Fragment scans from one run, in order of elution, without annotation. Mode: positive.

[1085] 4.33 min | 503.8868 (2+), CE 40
81.0704 18
84.0813 24
85.0653 4
88.1125 2
95.0859 4
99.0445 2
102.0916 23
123.1168 20
128.1070 3
145.0492 10
166.1590 2
184.1694 8
202.1069 22
227.1379 2
245.1494 2
283.2623 25
284.1848 7
284.2662 2
285.1804 4
324.2162 2
340.3199 24
341.3234 2
353.2909 2
453.8409 8
454.3419 2
485.2867 2
503.8852 100
585.3737 9

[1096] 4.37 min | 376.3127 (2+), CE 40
57.0706 5
58.0658 5
60.0815 5
62.0606 10
67.0547 4
81.0704 26
84.0812 18
88.1123 7
95.0857 7
102.0916 100
103.0946 4
123.1168 32
234.1772 3
302.1945 11
311.2933 31
368.3506 21
376.3122 93
441.3282 4
568.4522 6

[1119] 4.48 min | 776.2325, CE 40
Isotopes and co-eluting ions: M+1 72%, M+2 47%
73.0475 80
86.0970 18
91.0580 100
92.8589 10
124.9999 10
149.0444 16
167.0556 9
184.0731 47
197.1365 10
198.9282 9
223.0641 17
225.0427 48
266.9984 19
268.9799 11
281.0508 12
283.0293 19
285.0085 40
297.0815 10
299.0612 48
355.0683 77
359.0290 34
371.1019 39
429.0879 24
636.4611 10

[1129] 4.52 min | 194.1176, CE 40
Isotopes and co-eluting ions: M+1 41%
51.0270 3
58.0660 21
69.9554 4
72.0508 3
74.9993 3
107.0491 11
115.8770 3
124.0753 3
135.0440 83
148.0054 3
148.1114 3
149.0592 5
152.0704 5
165.0112 3
176.1063 4
194.1172 100

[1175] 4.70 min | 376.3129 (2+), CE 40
57.0707 24
58.0659 14
60.0816 10
67.0549 5
81.0704 24
84.0812 14
85.0653 16
88.1127 9
91.0546 5
95.0861 8
99.0441 5
102.0914 27
123.1169 30
140.1431 15
145.0498 15
184.1330 5
202.1070 29
302.1970 6
306.2539 7
311.2943 46
326.2680 53
326.7690 9
348.2809 6
361.5778 5
368.3511 28
376.3128 100
611.4960 5
741.8842 5

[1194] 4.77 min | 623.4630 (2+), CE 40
91.0546 100
93.0704 43
95.0859 61
102.0919 62
105.0703 34
109.1014 22
115.0546 11
117.0701 37
119.0855 21
123.1165 68
129.0697 20
131.0856 38
133.1010 13
140.1432 42
143.0847 17
145.0488 46
145.1010 18
166.1601 12
202.1067 74
258.1668 15
283.2630 45
285.1805 16
312.7137 19
340.3214 54
369.5537 11
526.8755 11
692.9014 12
746.9311 11

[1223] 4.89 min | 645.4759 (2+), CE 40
95.0859 3
102.0916 64
123.1167 15
128.1070 4
145.0495 6
202.1069 10
283.2622 17
284.1852 5
285.1803 4
340.3196 22
341.3245 3
645.4753 100
868.5422 5
1106.7732 5
1107.7708 2

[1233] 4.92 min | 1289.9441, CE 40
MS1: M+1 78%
95.0862 1
99.0446 1
102.0917 34
110.0967 1
123.1169 7
128.1075 2
145.0493 4
166.1595 1
202.1069 6
283.2626 12
285.1826 2
324.2174 1
340.3206 14
385.2715 1
467.3502 2
623.5029 2
668.4547 1
705.5762 2
750.5297 2
906.6719 1
1106.7834 1
1289.9420 100

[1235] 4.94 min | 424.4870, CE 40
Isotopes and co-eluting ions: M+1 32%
57.0705 6
60.0816 2
62.9782 2
88.1124 5
89.0600 2
96.0159 2
133.0857 2
228.2675 4
239.1491 5
315.2323 2
381.3347 2
424.4858 100

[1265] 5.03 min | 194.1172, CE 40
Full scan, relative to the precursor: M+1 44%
58.0659 22
105.0701 3
107.0492 15
133.0648 3
134.9052 3
135.0439 93
148.1124 5
149.0599 4
152.0701 8
176.1069 5
194.1172 100

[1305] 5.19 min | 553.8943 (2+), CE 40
79.0547 3
81.0705 22
84.0814 22
88.1125 3
95.0859 5
99.0445 9
101.0234 4
102.0917 33
123.1170 20
128.1068 3
145.0493 40
162.0754 3
202.1071 65
203.1111 3
228.1234 3
283.2622 32
284.1855 4
284.2655 3
340.3205 33
553.8940 100
662.9246 2
685.3903 11
761.7026 2
823.5998 13
824.6088 2

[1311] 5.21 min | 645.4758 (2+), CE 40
95.0859 4
99.0446 2
102.0917 21
110.0965 2
123.1169 17
126.0549 2
145.0492 10
166.1591 3
184.1339 2
184.1691 10
202.1071 19
227.1394 3
245.1496 2
283.2623 22
284.1851 6
284.2667 2
285.1796 6
324.2176 2
340.3201 23
341.3227 2
385.2709 1
485.2856 2
494.8790 6
495.3833 2
595.9326 2
645.4758 100
868.5483 5
1106.7529 1

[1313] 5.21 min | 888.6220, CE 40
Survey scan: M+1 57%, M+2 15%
71.0736 3
86.0969 29
124.9998 20
184.0730 100
830.5655 10

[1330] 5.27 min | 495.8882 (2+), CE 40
69.0706 2
71.0862 2
79.0548 3
81.0704 27
84.0813 25
89.0604 3
93.8467 2
95.0860 5
99.0444 3
101.0233 2
102.0917 29
123.1170 26
128.1073 2
140.1433 12
145.0494 14
202.1072 28
228.1229 2
258.1697 5
283.1750 2
311.2937 25
341.2426 4
351.9398 2
353.7533 2
368.3517 29
369.3554 3
495.8882 100
541.3453 11
703.7549 2

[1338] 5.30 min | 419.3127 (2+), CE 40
71.0862 15
81.0704 41
84.0812 22
85.1017 9
92.6776 4
95.0860 6
99.0445 21
102.0917 40
115.0392 11
123.1169 40
149.0234 16
159.0649 30
170.6423 3
172.9276 4
202.1073 8
211.5983 3
216.1226 46
245.9219 4
283.2625 47
312.2531 25
340.3206 37
416.2265 11
417.3560 4
419.3123 100
540.4240 12
624.4337 5
635.3240 4
701.0425 4

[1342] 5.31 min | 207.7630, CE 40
51.3324 46
149.0595 100
166.0862 74
185.4726 47

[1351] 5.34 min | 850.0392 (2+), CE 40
124.9999 32
131.1549 6
131.3599 6
136.2344 6
136.9994 7
163.0152 8
184.0732 100
198.9674 13
209.5199 6
272.1500 6
367.1957 20
502.3273 32
503.3334 9
550.3285 32
551.3336 10
621.4897 36
647.5067 10
685.4280 9
709.4202 13
709.9186 9
800.3223 7
832.5809 8
850.0361 41
868.5059 9
992.5072 8
1148.7393 11
1149.7561 11
1196.7513 14

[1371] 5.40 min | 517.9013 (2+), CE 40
81.0704 18
84.0813 25
95.0860 5
102.0917 100
123.1168 17
128.1071 7
145.0493 8
202.1072 17
311.2938 21
368.3516 24
369.3576 4
517.9009 82
585.3737 6
851.6240 7

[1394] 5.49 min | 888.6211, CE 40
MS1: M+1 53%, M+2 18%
71.0736 4
86.0969 32
98.9845 4
124.9998 20
184.0730 100
830.5654 11

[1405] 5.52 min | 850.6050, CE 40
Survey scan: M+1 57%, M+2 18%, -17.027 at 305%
60.0817 5
71.0735 4
86.0969 32
98.9847 3
124.9998 20
184.0730 100
792.5538 9

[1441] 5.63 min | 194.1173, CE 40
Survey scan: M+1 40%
58.0660 27
107.0494 19
135.0439 92
148.1118 5
176.1068 6
194.1172 100

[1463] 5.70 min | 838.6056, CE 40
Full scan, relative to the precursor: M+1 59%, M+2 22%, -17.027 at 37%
60.0816 5
71.0737 4
86.0970 29
98.9847 3
124.9999 21
184.0732 100
780.5480 7

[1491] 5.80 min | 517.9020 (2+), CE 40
81.0704 24
83.0860 2
84.0814 34
85.0655 5
88.1125 3
95.0859 6
96.5876 4
99.0445 3
102.0916 25
110.0966 2
123.1170 24
128.1069 3
145.0494 11
184.1690 8
202.1071 21
227.1401 2
284.1852 10
285.1802 4
311.2606 3
311.2932 24
312.2971 3
367.3075 4
368.3519 25
369.3556 4
467.8578 7
468.3591 4
517.9012 100
585.3763 10

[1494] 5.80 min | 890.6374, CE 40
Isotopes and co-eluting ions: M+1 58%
86.0969 29
124.9998 23
184.0730 100
613.5160 5
832.5792 8

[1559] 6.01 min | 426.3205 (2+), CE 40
67.0546 6
67.4503 5
73.0288 5
81.0707 23
84.0814 17
88.1127 10
94.7002 5
95.0860 7
96.5876 12
99.0441 6
101.0241 5
102.0915 20
102.1283 5
123.1172 25
134.6951 5
140.1436 6
145.0495 20
164.3522 5
195.6496 6
202.1070 32
284.4462 6
311.2934 33
326.2683 100
326.7692 32
368.3512 11
426.3210 31
464.8279 6
611.4996 9

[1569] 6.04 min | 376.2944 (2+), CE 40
57.0706 7
58.0659 7
60.0815 6
67.0549 5
71.0862 4
73.0291 48
74.0968 3
79.0547 4
81.0705 37
84.0813 20
88.1126 3
90.0553 4
95.0857 7
96.5804 4
102.0917 25
123.1168 43
130.0862 89
156.1016 5
283.2625 40
284.2660 4
330.1898 9
340.2884 3
340.3209 37
347.2833 3
376.2939 100
458.5052 3
540.4241 20
541.4271 3

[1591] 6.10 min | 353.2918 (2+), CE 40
57.0708 7
58.0660 11
62.0610 4
68.9367 7
81.0705 8
84.0815 13
95.0860 4
102.0917 20
123.1170 6
140.1435 8
145.0494 17
184.1339 4
202.1073 33
283.2630 28
284.2679 5
312.2527 100
312.7536 15
324.2150 3
340.3206 4
341.2427 6
503.0436 3

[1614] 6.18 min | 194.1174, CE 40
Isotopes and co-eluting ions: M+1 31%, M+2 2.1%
58.0660 23
107.0494 17
135.0439 81
138.0909 3
148.1115 5
152.0702 4
176.1070 5
194.1172 100

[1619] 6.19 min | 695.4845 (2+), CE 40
99.0447 7
101.0237 3
102.0916 21
123.1167 11
145.0494 29
166.1586 2
202.1071 52
228.1229 3
251.0027 2
266.3245 2
283.2629 21
284.1853 3
324.2158 2
340.3199 25
392.5109 2
426.9314 2
485.2873 2
494.8799 2
695.4843 100
968.5620 4
1106.7729 6
1107.7422 2
1272.8900 2

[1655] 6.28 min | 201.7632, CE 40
50.6106 37
68.0884 47
79.3716 41
86.0969 100
121.7562 37
122.3165 45
128.3648 39

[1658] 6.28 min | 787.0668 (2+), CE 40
123.1169 11
124.9993 5
128.1065 3
129.3293 2
145.0494 10
166.1581 4
184.0733 19
184.1324 3
184.1692 10
185.0765 2
186.0761 2
202.1071 21
227.1384 3
228.1223 2
283.2627 15
284.1839 3
285.1794 6
315.4846 2
324.2178 3
340.3203 20
341.3217 3
367.2572 3
476.3152 4
485.2834 3
574.2937 2
623.5010 2
667.8982 2
787.0628 100

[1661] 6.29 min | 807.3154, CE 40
60.0817 5
86.0970 23
98.9846 3
124.9999 17
184.0731 100
185.0766 11

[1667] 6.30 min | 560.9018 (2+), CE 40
81.0705 24
84.0814 28
95.0862 6
98.6223 2
99.0445 15
102.0916 36
110.0967 2
115.0393 9
123.1169 27
145.0494 13
159.0651 15
166.1590 3
202.1072 19
216.1230 35
221.6633 2
283.2627 31
284.1851 6
285.1798 3
340.3209 31
341.3227 2
453.8400 16
454.3432 5
553.8784 2
560.9019 100
699.4067 8
700.4022 3
823.5995 7
1116.6390 3

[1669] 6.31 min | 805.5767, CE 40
184.0734 100
219.8979 59
303.3166 63
388.7897 66

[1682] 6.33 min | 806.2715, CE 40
60.0816 5
71.0737 4
86.0970 27
98.9846 4
124.9999 21
184.0731 100

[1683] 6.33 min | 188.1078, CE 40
85.1567 38
88.0397 46
96.5808 100
117.3713 34
165.8949 37

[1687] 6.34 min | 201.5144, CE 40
79.4425 82
81.0383 86
86.0970 100
128.0482 90
133.3925 85

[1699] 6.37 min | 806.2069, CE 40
60.0817 5
71.0737 4
86.0970 26
98.9845 3
124.9999 17
184.0731 100

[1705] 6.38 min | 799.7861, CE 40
70.4145 86
70.4227 98
77.9073 100
87.1079 88
94.5593 84
99.6552 92
120.3130 93
249.9390 92

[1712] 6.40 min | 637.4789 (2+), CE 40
91.0545 3
95.0857 5
96.5807 3
102.0918 19
123.1170 20
140.1431 12
145.0493 13
171.1249 3
184.1326 3
202.1073 29
258.1683 3
284.1861 2
311.2932 19
312.2955 3
312.7162 3
324.2154 3
341.2421 6
353.7538 3
368.3513 21
369.3558 3
444.1154 2
495.3399 9
495.8438 3
508.8958 4
541.3427 4
637.4767 100
851.6324 2
1195.5911 3

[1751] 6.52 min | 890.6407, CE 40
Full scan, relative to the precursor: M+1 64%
71.0735 4
86.0970 30
98.9846 4
124.9999 23
184.0731 100
832.5817 11

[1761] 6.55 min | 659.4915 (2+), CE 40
95.0859 4
102.0917 66
123.1169 14
128.1069 4
145.0495 5
202.1069 11
284.1856 5
285.1819 4
311.2939 16
313.2764 2
314.2754 2
368.3511 21
369.3552 2
659.4916 100
868.5431 4
1134.8094 6
1135.8152 2

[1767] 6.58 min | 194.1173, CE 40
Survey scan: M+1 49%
58.0660 29
107.0494 16
133.0648 5
134.0963 5
135.0439 90
148.1122 7
152.0708 6
187.8186 4
194.1172 100

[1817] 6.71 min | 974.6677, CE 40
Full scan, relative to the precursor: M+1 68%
88.1126 100
627.5361 5

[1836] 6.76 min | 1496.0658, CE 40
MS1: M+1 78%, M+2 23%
124.9998 23
184.0731 100
732.5533 39

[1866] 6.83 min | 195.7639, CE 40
56.2595 88
59.2164 86
62.5807 93
96.2242 90
105.9397 86
107.5916 100
119.1612 98

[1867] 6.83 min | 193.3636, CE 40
70.1862 78
74.1113 94
77.4972 79
81.1610 81
124.9967 88
144.5925 100

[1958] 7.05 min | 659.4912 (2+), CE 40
95.0861 16
99.0445 8
101.0231 7
102.0918 69
123.1168 46
128.1074 10
133.0857 9
145.0494 35
166.1591 10
184.1698 23
202.1067 69
203.1112 8
245.1498 9
284.1855 16
285.1816 21
311.1946 8
311.2937 63
312.2967 15
313.2741 8
367.2589 8
368.3520 75
369.3551 25
508.8984 9
509.3965 16
659.4913 100
868.5420 17
869.5435 9
1100.0826 7

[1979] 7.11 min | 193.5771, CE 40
58.0659 35
135.0439 100
142.0350 15
149.0592 17
179.1814 15

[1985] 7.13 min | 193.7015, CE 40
58.0660 29
107.0495 16
112.9467 13
135.0438 100

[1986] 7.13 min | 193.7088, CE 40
58.0659 21
69.0903 30
107.0496 22
118.0702 11
135.0439 100
148.1114 16
149.0593 23

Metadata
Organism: Mus musculus
Mass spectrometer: Thermo Q Exactive Plus Orbitrap
Run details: material: heart; time: 3 days post-surgery; treatment: transverse aortic constriction; genotype: Fgf21 floxed control (wild type); method: positive ion mode, reversed phase C18; surgery: TAC
Data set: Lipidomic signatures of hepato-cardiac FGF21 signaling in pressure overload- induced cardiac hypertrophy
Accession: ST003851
